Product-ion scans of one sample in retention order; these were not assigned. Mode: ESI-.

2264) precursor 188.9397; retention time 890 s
```
[126.9052, 100]
```

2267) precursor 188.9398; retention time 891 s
```
[126.9056, 100]
```

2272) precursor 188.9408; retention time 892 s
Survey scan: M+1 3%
```
[114.9605, 8],
[126.9047, 100],
[188.9390, 11]
```

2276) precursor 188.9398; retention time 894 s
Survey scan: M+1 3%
```
[126.9054, 100],
[188.9411, 11]
```

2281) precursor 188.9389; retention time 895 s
```
[126.9053, 100],
[188.9368, 23]
```

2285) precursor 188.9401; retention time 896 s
```
[126.9059, 100],
[188.9398, 25]
```

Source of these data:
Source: Asparagopsis taxiformis
Mass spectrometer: Bruker timsTOF
Material: gametophyte thalli
Sampling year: 2023
Time: Spring
Sample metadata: temp: 22; month: 4; site: Bat galim
Project: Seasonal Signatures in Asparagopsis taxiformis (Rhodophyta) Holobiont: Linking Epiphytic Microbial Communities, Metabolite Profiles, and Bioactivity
